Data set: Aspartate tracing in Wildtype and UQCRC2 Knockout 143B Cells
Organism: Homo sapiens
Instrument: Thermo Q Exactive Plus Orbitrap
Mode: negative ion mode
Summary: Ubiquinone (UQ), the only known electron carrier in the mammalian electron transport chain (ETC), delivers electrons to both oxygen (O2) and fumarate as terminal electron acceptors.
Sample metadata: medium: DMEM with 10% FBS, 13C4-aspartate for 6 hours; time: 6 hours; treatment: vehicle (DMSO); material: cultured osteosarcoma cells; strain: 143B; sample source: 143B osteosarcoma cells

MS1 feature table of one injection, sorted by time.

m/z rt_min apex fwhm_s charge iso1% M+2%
290.037 6.67 2.7e4 17 - - -
172.061 6.67 2.5e4 7 - - -
198.077 6.67 2.2e4 12 - - -
157.116 6.69 7.1e4 13 - - -
194.939 6.69 5.5e4 36 - - -
92.024 6.69 5.0e4 12 - - -
95.024 6.69 5.0e4 10 - - -
81.044 6.69 4.4e4 9 - - -
124.050 6.69 4.2e4 6 - - -
126.091 6.69 3.6e4 102 - - -
236.870 6.69 3.6e4 58 - - -
161.008 6.69 3.4e4 17 - - -
82.040 6.69 3.3e4 10 - - -
116.066 6.69 3.0e4 10 - - -
214.054 6.69 2.7e4 19 - - -
228.931 6.69 2.6e4 13 - - -
109.028 6.69 2.5e4 23 - - -
139.039 6.69 2.2e4 6 - - -
114.935 6.71 5.2e4 29 - - -
108.020 6.71 3.7e4 13 - - -
208.934 6.71 3.0e4 10 - - -
125.899 6.74 5.5e4 7 - - -
157.131 6.74 3.4e4 36 - - -
138.055 6.74 2.5e4 9 - - -
248.973 6.74 2.4e4 12 - - -
130.040 6.76 8.6e4 12 - - -
152.995 6.76 6.4e4 16 - - -
175.061 6.76 5.4e4 12 - - -
140.964 6.76 4.8e4 42 - - -
186.077 6.76 3.8e4 13 - - -
144.055 6.76 3.7e4 13 - - -
189.076 6.76 3.4e4 29 - - -
215.092 6.76 2.6e4 15 - - -
255.099 6.76 2.6e4 7 - - -
156.110 6.76 2.5e4 45 - - -
143.914 6.76 2.5e4 16 - - -
139.006 6.79 8.2e4 17 - - -
173.956 6.79 6.3e4 92 - - -
77.968 6.79 4.5e4 94 - - -
253.117 6.79 3.7e4 8 - - -
